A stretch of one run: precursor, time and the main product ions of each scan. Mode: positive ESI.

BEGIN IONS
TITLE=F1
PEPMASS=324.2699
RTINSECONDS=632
95.0838 8
99.0166 11
112.0253 17
116.9964 7
120.0870 5
122.0994 6
127.0716 6
132.1019 6
147.0931 4
149.0937 7
156.0819 8
158.0601 5
161.1339 4
168.1429 6
186.2233 9
205.0901 8
209.1354 6
225.9386 5
227.0995 5
239.1270 4
240.1333 5
244.1112 6
247.1395 9
257.1616 7
279.0869 6
286.3065 4
322.1722 4
322.2614 4
322.3167 7
324.2692 100
END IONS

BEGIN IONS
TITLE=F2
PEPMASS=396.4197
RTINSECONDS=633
99.1031 9
103.0904 10
114.0941 10
125.0720 9
142.1261 11
144.1407 15
145.1494 14
149.0236 10
154.1609 8
158.9664 12
176.0682 11
183.1331 10
184.0759 8
189.0173 12
200.2006 11
202.1348 10
214.2142 13
215.1320 8
219.1010 9
228.2321 9
242.2516 11
252.2666 8
264.2491 8
280.3030 11
284.3002 9
295.1161 9
313.3246 8
337.2167 9
338.3384 8
352.3501 8
355.3679 9
368.3344 9
368.4030 8
394.3428 15
394.4079 9
396.4182 100
END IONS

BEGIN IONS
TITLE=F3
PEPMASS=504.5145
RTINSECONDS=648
123.0410 12
124.0875 17
135.1207 17
136.1185 12
137.1316 10
154.0811 10
190.1221 9
195.1491 11
205.1606 11
207.1729 13
218.9116 10
223.1319 10
223.1526 9
235.1252 10
250.2517 23
251.2511 9
255.1181 11
258.2872 10
263.1050 9
268.2407 9
279.1126 10
282.3255 11
284.2906 9
313.2737 9
325.2076 9
348.1219 11
361.1758 9
390.8876 10
443.3461 10
444.2339 13
455.4236 12
463.3925 11
465.4049 9
501.4720 14
502.3048 16
504.5107 100
END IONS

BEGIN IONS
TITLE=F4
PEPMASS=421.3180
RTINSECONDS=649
97.1022 10
111.0760 11
124.0884 7
135.1138 10
137.0548 12
149.0520 7
158.1471 8
168.0625 9
169.0768 13
181.0854 14
197.0756 9
199.1490 7
199.1798 10
211.0856 7
213.1267 12
214.2134 17
233.0662 8
247.1857 11
251.1205 7
252.2654 7
284.2876 8
291.2614 6
296.3264 8
324.3121 12
341.1875 11
342.1723 8
349.1540 10
366.3741 9
396.3898 12
402.3488 7
403.2978 9
404.2572 6
419.1772 8
419.2653 17
419.3645 7
421.3193 100
END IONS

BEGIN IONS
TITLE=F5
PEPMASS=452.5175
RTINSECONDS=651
95.0857 10
112.1074 10
119.0870 11
125.0739 13
133.0609 7
136.1119 8
151.1127 8
151.1469 10
175.1405 10
177.1589 9
179.0611 10
188.0398 10
193.1167 9
193.1885 8
205.1641 14
207.2108 7
227.0485 8
227.2043 8
230.0810 8
242.2851 21
244.2594 17
254.2826 12
260.0514 9
279.1201 10
282.3124 11
294.3100 8
301.2221 10
308.2075 11
339.1609 7
343.2626 8
384.3643 9
393.2545 9
399.3609 8
437.4249 9
450.2977 7
452.5149 100
END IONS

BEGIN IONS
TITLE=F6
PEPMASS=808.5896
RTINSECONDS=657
105.0695 9
132.1042 16
146.9807 16
153.1675 8
184.0721 100
185.0860 13
245.1372 11
269.2240 11
270.2216 9
271.2356 8
337.2779 15
338.2673 12
339.2890 14
361.3848 10
387.3009 9
389.3811 9
408.3054 9
413.3340 11
416.2856 11
433.3255 10
453.3699 10
461.2985 10
466.5442 8
467.5404 9
472.3584 10
474.4303 10
490.2388 8
510.5783 11
511.5491 8
548.5515 8
550.4435 9
635.5403 10
647.5745 9
749.5050 11
804.4986 9
808.5837 16
END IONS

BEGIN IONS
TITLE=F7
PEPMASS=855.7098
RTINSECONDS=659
104.1056 7
115.0710 9
139.0846 6
163.9993 7
184.0720 100
185.0766 12
186.2309 6
197.0868 7
205.0895 8
261.2222 8
262.2256 7
288.1857 7
337.1093 6
342.7831 6
376.1722 6
378.8877 7
410.4279 7
438.2086 6
466.5306 19
466.5714 10
482.3117 6
491.4310 7
521.3328 6
538.5760 7
558.4885 6
568.4974 6
573.4803 10
582.4124 6
629.4940 6
658.6630 6
784.5652 6
793.5948 7
796.5096 6
852.6567 13
853.6366 6
853.8632 7
END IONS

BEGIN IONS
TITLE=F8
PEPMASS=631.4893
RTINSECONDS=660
178.1203 16
179.1432 16
207.1702 19
251.2435 22
252.2750 14
261.2062 17
262.2418 17
264.2598 23
266.2814 14
268.3017 18
270.3124 17
292.1172 16
299.1411 17
311.2541 22
313.2736 16
319.2151 33
321.2415 14
341.3069 17
371.1538 17
371.2112 18
374.2432 14
377.2738 20
432.0797 14
438.2712 17
467.5464 18
511.4399 17
513.4605 16
514.3889 15
556.7425 21
562.4091 14
571.4637 24
572.4766 14
629.5112 20
629.5495 46
629.6474 15
631.4861 100
END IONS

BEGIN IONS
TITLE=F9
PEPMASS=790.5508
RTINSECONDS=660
73.9298 8
127.1453 8
149.1298 8
163.1459 6
164.0052 9
165.1656 6
177.1638 6
184.0713 100
197.2348 6
236.0988 8
311.2015 6
328.1182 7
339.2810 6
352.2777 6
361.3839 6
445.1104 6
448.4005 6
466.5361 31
467.5366 9
482.5348 7
508.3919 6
508.5562 8
510.5595 6
518.4344 8
524.3649 11
538.5809 7
603.6643 7
605.5510 6
606.5596 10
765.5499 6
787.5875 9
787.6863 12
788.5843 12
788.6586 6
788.7325 10
790.5507 24
END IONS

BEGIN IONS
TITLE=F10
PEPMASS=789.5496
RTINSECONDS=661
124.0863 7
125.1314 6
159.0870 10
164.0052 6
184.0717 100
185.0762 7
261.0713 7
279.0871 6
297.0938 9
301.2007 7
325.1864 7
339.9843 6
343.2766 8
357.3553 7
399.2924 7
408.2522 7
466.5312 12
467.5307 20
510.5546 13
511.5612 11
524.3648 7
543.0235 6
601.4147 6
604.5567 11
605.5473 8
677.4211 10
726.5132 6
770.6901 7
785.6485 10
786.5168 8
786.6438 6
787.4636 7
787.5915 9
787.7014 21
787.8115 8
789.5528 54
END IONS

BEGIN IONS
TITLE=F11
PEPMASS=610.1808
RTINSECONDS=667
135.0096 11
147.0640 13
149.0446 23
150.0443 13
166.0925 11
181.1251 14
221.0814 45
239.0934 50
242.1076 13
244.2621 12
266.2773 12
266.9995 23
267.9911 11
281.0476 17
282.3076 18
285.0028 17
286.0126 14
299.0601 25
301.0475 12
317.2440 11
343.1799 12
344.9734 14
355.0219 12
355.0665 100
356.0651 53
357.0640 35
373.0868 11
400.9749 14
415.0415 12
416.0362 19
466.5316 11
493.5544 11
520.5574 14
589.5958 13
608.5715 11
608.6102 16
END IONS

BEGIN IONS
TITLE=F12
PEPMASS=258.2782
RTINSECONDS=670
95.0877 7
104.0532 7
109.0638 9
119.0718 7
122.0644 8
124.0844 7
134.0580 9
135.0542 10
135.0912 7
146.0597 11
147.0648 13
148.0615 9
150.1053 8
158.0601 12
161.0507 8
164.0770 8
175.0619 100
176.0649 9
177.0823 7
184.0918 13
186.0553 7
187.0900 8
188.0706 25
189.0734 15
199.1132 8
201.0985 8
201.1339 9
202.0807 7
203.1418 8
215.0792 7
215.1287 9
217.1043 9
217.1365 8
218.1410 13
219.1507 7
232.1301 7
END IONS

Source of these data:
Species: Homo sapiens
Acquired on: maXis
Dose: pH 5
Material: cystic fibrosis sputum
Clinical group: cystic fibrosis
Treatment: culture in medium at set pH
Dataset: WinCF pH Experiment Dec 2015
MassIVE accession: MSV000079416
